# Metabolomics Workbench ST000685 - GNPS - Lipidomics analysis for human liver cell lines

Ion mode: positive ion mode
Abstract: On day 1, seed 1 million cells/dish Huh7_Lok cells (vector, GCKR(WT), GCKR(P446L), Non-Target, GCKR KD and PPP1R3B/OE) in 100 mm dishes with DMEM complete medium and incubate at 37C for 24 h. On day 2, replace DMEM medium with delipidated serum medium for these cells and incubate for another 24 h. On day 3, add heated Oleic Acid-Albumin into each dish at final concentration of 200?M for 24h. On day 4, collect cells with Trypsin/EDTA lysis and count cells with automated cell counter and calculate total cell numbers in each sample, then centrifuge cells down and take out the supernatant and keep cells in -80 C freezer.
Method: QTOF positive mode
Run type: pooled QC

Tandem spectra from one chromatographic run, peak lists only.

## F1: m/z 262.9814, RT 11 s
# Intense [>25%]
104.990
# Moderate [5-25%]
143.052	180.974	203.071	203.108	143.016	161.059	82.997	101.006	142.969
# Faint [<5%]
198.983	139.036	161.027	244.926

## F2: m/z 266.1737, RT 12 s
# Intense [>25%]
266.172	150.026	149.023
# Moderate [5-25%]
165.005
# Faint [<5%]
223.976	181.015	206.089	115.073	224.981	224.099	231.124	249.185	98.980	192.957

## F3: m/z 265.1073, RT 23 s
# Intense [>25%]
114.893	149.023	112.896
# Moderate [5-25%]
116.891	166.950	100.916	205.085

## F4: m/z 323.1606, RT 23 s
# Intense [>25%]
114.892	112.895	166.950	246.783	323.160	248.783
# Moderate [5-25%]
240.878	262.925	188.823	98.919	140.938	264.754	116.889	262.980

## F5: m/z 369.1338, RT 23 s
# Intense [>25%]
270.829	114.893	112.896	286.971
# Moderate [5-25%]
204.967	294.874	268.832	369.133	136.940	292.878	286.802	122.964
# Faint [<5%]
186.995

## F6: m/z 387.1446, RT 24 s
# Intense [>25%]
114.892	288.801	112.896	387.147	286.804
# Moderate [5-25%]
304.945	116.890	222.940	270.826	140.936	138.938	310.846	136.939	286.972

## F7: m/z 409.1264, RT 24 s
# Intense [>25%]
310.847	114.893	112.895	212.869
# Moderate [5-25%]
136.939	308.849	210.871	234.916	409.127	268.830	138.938	236.914

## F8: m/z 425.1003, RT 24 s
# Intense [>25%]
425.101	112.896	268.830	260.927	292.875
# Moderate [5-25%]
327.039	114.892	96.922	136.939	284.971	202.968	284.807	276.899	267.031

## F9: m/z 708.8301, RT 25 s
# Intense [>25%]
610.852	512.874	332.894	316.919	234.916	708.829	414.897
# Moderate [5-25%]
136.939	218.942	528.847	430.870
# Faint [<5%]
292.874

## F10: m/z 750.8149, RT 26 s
# Intense [>25%]
750.813	292.875	570.832	472.855	652.835	554.859	316.920
# Moderate [5-25%]
456.882	488.829	308.849	218.942	234.916	496.898	136.940

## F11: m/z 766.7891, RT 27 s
# Intense [>25%]
766.790	292.875	570.832	586.807	668.809	488.829	472.855	316.919	308.849
# Moderate [5-25%]
234.916	332.893	390.851	136.939	414.897

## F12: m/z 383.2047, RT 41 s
# Intense [>25%]
383.204	301.140	365.198	265.106	193.050	309.136	249.113	366.216
# Moderate [5-25%]
218.944	300.945	136.939	149.025	322.995	203.007

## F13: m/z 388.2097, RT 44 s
# Intense [>25%]
332.134	175.015
# Moderate [5-25%]
331.130	176.018	276.071	275.067
# Faint [<5%]
232.081	231.078

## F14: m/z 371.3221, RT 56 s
# Intense [>25%]
315.135	268.264	175.015	371.323	129.054
# Moderate [5-25%]
259.072	147.067	59.062	231.080	111.043	259.191	101.060	241.179
# Faint [<5%]
71.087

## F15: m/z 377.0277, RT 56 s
# Intense [>25%]
256.964	274.976
# Moderate [5-25%]
293.204	294.188	377.025	303.189	279.056	317.023	294.931
# Faint [<5%]
210.134	302.188	276.178

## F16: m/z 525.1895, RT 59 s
# Intense [>25%]
525.188
# Faint [<5%]
320.921	452.168	445.292	208.955	443.127	210.953	318.917	93.010	98.983	445.307	278.959	98.994

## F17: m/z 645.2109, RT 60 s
# Intense [>25%]
645.208
# Moderate [5-25%]
283.018
# Faint [<5%]
628.330	230.245	565.379	366.141	231.249

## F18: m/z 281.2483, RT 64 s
# Intense [>25%]
151.028	150.026	149.023
# Moderate [5-25%]
207.090	121.028	281.246	263.241	57.071	161.093
# Faint [<5%]
97.102	206.087	123.033

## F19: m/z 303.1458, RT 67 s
# Intense [>25%]
303.146
# Moderate [5-25%]
182.984	220.968	242.923	285.180	159.077	144.934	133.106	218.984
# Faint [<5%]
185.124	159.116	62.985	59.063	138.935

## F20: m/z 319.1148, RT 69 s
# Intense [>25%]
257.266	319.114
# Moderate [5-25%]
301.293	256.262	88.077	236.943	70.066
# Faint [<5%]
284.254	271.283

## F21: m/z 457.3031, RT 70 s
# Intense [>25%]
457.304
# Moderate [5-25%]
59.062	399.242	337.205	397.169	325.207
# Faint [<5%]
374.980	396.926	355.210	287.235	199.078

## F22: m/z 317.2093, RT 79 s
# Intense [>25%]
317.208	256.963
# Moderate [5-25%]
274.973	282.254	214.952
# Faint [<5%]
257.245	256.996	131.088	98.975	151.147	133.098

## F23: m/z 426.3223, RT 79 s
# Intense [>25%]
426.319	88.113
# Moderate [5-25%]
175.141	88.077

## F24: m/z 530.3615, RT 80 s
# Intense [>25%]
530.360	88.113
# Moderate [5-25%]
471.244
# Faint [<5%]
389.269

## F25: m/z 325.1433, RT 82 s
# Intense [>25%]
325.144	105.034
# Moderate [5-25%]
176.106	307.265
# Faint [<5%]
77.041	289.254	293.216	81.070	263.243	135.114	55.057	123.118	121.103

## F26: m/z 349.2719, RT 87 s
# Intense [>25%]
349.272	267.164	285.171
# Moderate [5-25%]
149.025	308.187	326.206	303.188
# Faint [<5%]
289.158

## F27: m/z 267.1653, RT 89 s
# Intense [>25%]
267.164
# Faint [<5%]
151.027	225.125	155.090	98.983	149.024	217.193	56.967	221.125	150.025	249.221	249.110	86.975	69.074

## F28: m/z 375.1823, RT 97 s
# Intense [>25%]
375.183	293.180	311.192
# Moderate [5-25%]
315.173	130.107
# Faint [<5%]
215.127	256.963	333.171	163.147	300.291

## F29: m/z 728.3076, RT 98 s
# Intense [>25%]
589.241	711.274	728.307	325.143
# Moderate [5-25%]
693.273	221.119	369.135	668.366	646.397	467.203	450.206	669.392	711.316
# Faint [<5%]
646.408

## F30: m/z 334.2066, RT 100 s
# Intense [>25%]
293.178	311.189
# Moderate [5-25%]
219.171

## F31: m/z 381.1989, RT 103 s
# Intense [>25%]
299.194	381.197
# Moderate [5-25%]
363.323	260.955	102.128
# Faint [<5%]
363.235	307.223	295.193

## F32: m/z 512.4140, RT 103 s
# Intense [>25%]
512.416	495.391
# Moderate [5-25%]
452.172	327.203	184.072	133.086	89.062	177.111	451.159
# Faint [<5%]
186.077	185.075	494.347	470.185	99.121

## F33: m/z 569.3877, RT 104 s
# Intense [>25%]
569.384	510.268
# Moderate [5-25%]
509.264	104.108
# Faint [<5%]
509.214	551.344	146.981	524.420	509.133	457.208	410.176	364.293

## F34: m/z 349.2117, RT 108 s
# Intense [>25%]
349.212
# Faint [<5%]
286.897	314.923	331.948	326.166	313.285

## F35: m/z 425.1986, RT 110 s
# Intense [>25%]
425.198	408.341
# Faint [<5%]
408.260	343.200	149.022	365.266	322.313	291.168	150.028	239.149	177.112	240.151	89.060	408.284

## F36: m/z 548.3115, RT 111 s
# Intense [>25%]
548.312
# Moderate [5-25%]
489.237	184.072
# Faint [<5%]
162.955	327.291	86.098

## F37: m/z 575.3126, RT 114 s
# Intense [>25%]
575.313
# Moderate [5-25%]
59.062	297.240
# Faint [<5%]
515.085	279.157	473.123	457.283	540.361	515.156	515.182	149.023	184.072	280.170	515.127

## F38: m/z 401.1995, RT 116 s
# Intense [>25%]
401.196
# Moderate [5-25%]
319.193	341.091
# Faint [<5%]
337.207	359.191	284.266	352.292	88.112

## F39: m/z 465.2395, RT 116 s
# Intense [>25%]
465.236
# Moderate [5-25%]
404.992
# Faint [<5%]
409.172	259.016	405.185	405.212	353.111	294.172	345.201	95.087

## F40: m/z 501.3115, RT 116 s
# Intense [>25%]
59.062	457.450
# Moderate [5-25%]
441.255	59.073	122.077
# Faint [<5%]
88.112

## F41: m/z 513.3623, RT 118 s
# Intense [>25%]
513.365	457.154
# Moderate [5-25%]
184.073	186.077	495.358
# Faint [<5%]
185.076	104.107	105.109	86.100	250.983	106.110	125.000	493.348

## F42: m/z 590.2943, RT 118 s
# Intense [>25%]
590.298	532.338	473.263
# Moderate [5-25%]
327.292	104.107

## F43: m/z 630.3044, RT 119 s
# Intense [>25%]
630.307	527.205
# Moderate [5-25%]
548.309	532.338	467.185	262.081	203.011	473.267
# Faint [<5%]
514.266	570.285	467.375	548.378	439.337	274.955

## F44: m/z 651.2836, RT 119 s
# Intense [>25%]
651.285
# Moderate [5-25%]
633.275	595.224	577.212	521.145	389.050	539.165	595.248
# Faint [<5%]
633.448	219.176	184.071	525.182	533.347	203.148

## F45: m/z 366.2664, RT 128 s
# Intense [>25%]
88.113
# Moderate [5-25%]
366.267

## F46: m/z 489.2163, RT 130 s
# Intense [>25%]
377.092	489.218	433.154	321.030
# Moderate [5-25%]
147.020
# Faint [<5%]
429.141

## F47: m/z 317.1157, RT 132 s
# Intense [>25%]
317.113	256.965
# Moderate [5-25%]
299.190	299.257	214.960	196.942	299.309	131.091
# Faint [<5%]
153.130

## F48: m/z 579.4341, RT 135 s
# Intense [>25%]
579.436	301.211
# Moderate [5-25%]
301.140

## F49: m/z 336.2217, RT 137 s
# Intense [>25%]
295.194	313.205
# Moderate [5-25%]
331.216	268.260
# Faint [<5%]
319.310

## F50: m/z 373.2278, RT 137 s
# Intense [>25%]
284.267	283.265	295.189	309.295
# Moderate [5-25%]
356.116	356.289	355.299	296.911	332.186	373.224	136.117	264.240	355.214	338.272

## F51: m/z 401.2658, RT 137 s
# Intense [>25%]
401.267	360.185
# Moderate [5-25%]
341.097
# Faint [<5%]
383.312	312.291

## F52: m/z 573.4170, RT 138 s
# Intense [>25%]
573.414	453.184
# Moderate [5-25%]
471.195	513.195	513.242
# Faint [<5%]
453.214	513.127	279.051	408.289	389.180	235.073	217.059	253.076

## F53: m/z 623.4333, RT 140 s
# Intense [>25%]
623.431
# Moderate [5-25%]
345.207
# Faint [<5%]
563.137	363.215	235.063	261.036	567.224

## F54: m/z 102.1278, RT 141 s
# Intense [>25%]
102.129	60.047	60.084
# Moderate [5-25%]
58.069
# Faint [<5%]
74.099

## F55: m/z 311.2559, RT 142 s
# Intense [>25%]
311.255
# Moderate [5-25%]
279.237
# Faint [<5%]
293.278	208.930	163.149	95.087	251.044	106.905	294.207	293.239	121.099	221.115	191.177

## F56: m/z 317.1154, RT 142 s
# Intense [>25%]
317.113	299.317
# Moderate [5-25%]
256.963	281.302	274.975	149.139	60.046
# Faint [<5%]
299.191	257.275	299.222	269.303	255.212	244.206	98.974

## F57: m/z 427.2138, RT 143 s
# Intense [>25%]
427.215	324.326
# Moderate [5-25%]
345.209	367.201	307.235
# Faint [<5%]
326.204

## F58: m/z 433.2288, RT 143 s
# Intense [>25%]
351.228	433.234
# Moderate [5-25%]
373.251	279.110	377.090

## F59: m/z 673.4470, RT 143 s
# Intense [>25%]
673.445
# Moderate [5-25%]
614.352	490.358	656.501
# Faint [<5%]
613.332	459.283	489.353	519.982	506.055	175.094	89.061

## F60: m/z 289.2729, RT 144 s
# Intense [>25%]
189.126
# Moderate [5-25%]
219.174	147.080	204.153	205.160	271.238

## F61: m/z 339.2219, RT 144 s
# Intense [>25%]
321.208	339.220
# Moderate [5-25%]
320.183	279.232	321.236	321.289

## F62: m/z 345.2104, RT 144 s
# Intense [>25%]
345.209
# Moderate [5-25%]
328.081	285.166
# Faint [<5%]
205.053	295.224	129.064	155.031	59.070

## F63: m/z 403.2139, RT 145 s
# Intense [>25%]
321.210	403.213	339.220
# Moderate [5-25%]
343.200	362.237

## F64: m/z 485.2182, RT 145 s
# Intense [>25%]
485.214	305.230	365.254	323.242	365.289
# Moderate [5-25%]
327.226	383.301	383.264	344.316	425.310	341.255	327.238	104.997
# Faint [<5%]
342.309

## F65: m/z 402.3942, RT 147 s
# Intense [>25%]
402.394
# Moderate [5-25%]
283.264	358.367
# Faint [<5%]
385.303	342.300	321.211	150.112	132.105	342.092	339.216	335.291	87.047	340.355	342.150

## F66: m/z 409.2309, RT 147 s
# Intense [>25%]
327.226	409.230

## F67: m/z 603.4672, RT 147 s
# Intense [>25%]
603.466	321.210	339.221

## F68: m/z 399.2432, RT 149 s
# Intense [>25%]
399.244
# Moderate [5-25%]
310.283	299.160	364.326
# Faint [<5%]
279.223	381.312	381.342	380.876	380.945	367.308	129.050	199.072	325.208	111.041

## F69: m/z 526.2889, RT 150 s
# Intense [>25%]
526.286	465.234
# Faint [<5%]
167.978	184.072	406.185	283.260	185.074	341.300

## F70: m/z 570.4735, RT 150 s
# Intense [>25%]
570.472
# Moderate [5-25%]
311.293	215.126
# Faint [<5%]
568.626

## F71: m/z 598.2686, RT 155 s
# Intense [>25%]
581.241	525.179
# Moderate [5-25%]
598.266	469.120

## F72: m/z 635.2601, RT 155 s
# Intense [>25%]
494.387	579.226	581.249	525.182	523.163
# Moderate [5-25%]
635.262	494.415	109.102

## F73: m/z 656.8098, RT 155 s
# Intense [>25%]
637.306	640.314	581.242	639.308	584.251
# Moderate [5-25%]
656.807	638.307	583.248	654.331	525.179	582.246	527.185	528.188
# Faint [<5%]
393.085

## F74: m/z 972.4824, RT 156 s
# Intense [>25%]
637.304	654.331
# Moderate [5-25%]
972.481	638.309	581.240	655.335

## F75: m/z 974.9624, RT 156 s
# Intense [>25%]
637.304	659.286	974.957
# Moderate [5-25%]
638.308	654.330	581.241	660.289
# Faint [<5%]
966.442

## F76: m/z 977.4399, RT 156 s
# Intense [>25%]
659.286	977.436
# Moderate [5-25%]
660.290

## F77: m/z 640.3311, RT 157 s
# Intense [>25%]
584.253	583.249
# Moderate [5-25%]
528.189	527.186	395.092	339.028

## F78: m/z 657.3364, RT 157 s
# Intense [>25%]
640.315	584.252	657.333
# Moderate [5-25%]
638.308	637.305	583.249	581.242	582.247	639.311	528.188

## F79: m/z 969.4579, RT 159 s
# Intense [>25%]
969.450	659.286
# Moderate [5-25%]
643.313	651.300	660.292	661.323
# Faint [<5%]
651.800

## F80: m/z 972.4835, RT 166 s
# Intense [>25%]
637.306	654.333
# Moderate [5-25%]
972.483	638.310	581.244
# Faint [<5%]
655.336

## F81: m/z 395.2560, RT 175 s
# Intense [>25%]
395.255
# Moderate [5-25%]
321.210
# Faint [<5%]
335.225	321.238	339.219	277.216	195.117	363.326	378.333	377.346	185.138	109.103	353.235	377.300

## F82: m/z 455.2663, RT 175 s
# Intense [>25%]
321.210	455.269	339.221	395.248
# Moderate [5-25%]
335.223

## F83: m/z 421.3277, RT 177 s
# Intense [>25%]
421.329
# Faint [<5%]
257.001	338.968	376.262	256.966	275.012	404.341	403.358	361.148	403.321	300.987	389.331	212.969	371.296

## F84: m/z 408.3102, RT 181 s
# Intense [>25%]
250.178	408.308	221.174	266.173
# Moderate [5-25%]
362.302	406.292	81.020	206.151	164.104	178.120	192.135	220.166	248.162	150.088

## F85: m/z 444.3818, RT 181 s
# Intense [>25%]
59.062	444.380
# Moderate [5-25%]
311.293

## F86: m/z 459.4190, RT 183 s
# Intense [>25%]
459.414	301.140	399.326	74.098	442.360
# Moderate [5-25%]
311.291	442.325	343.210

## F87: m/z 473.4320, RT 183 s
# Intense [>25%]
88.113	473.432

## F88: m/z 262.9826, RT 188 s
# Intense [>25%]
262.981	104.992
# Moderate [5-25%]
132.140	180.983	161.031	143.061	203.110	82.998	101.010

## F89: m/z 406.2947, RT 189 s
# Intense [>25%]
406.298	324.229
# Moderate [5-25%]
342.238	266.172	248.160	288.233	323.229
# Faint [<5%]
283.260	365.247	389.333	365.265	346.224	388.241	324.186

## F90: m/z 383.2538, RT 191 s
# Intense [>25%]
323.226	383.255	341.237
# Moderate [5-25%]
301.141

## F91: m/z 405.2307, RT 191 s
# Intense [>25%]
323.225	405.229	341.236
# Moderate [5-25%]
364.253	345.219
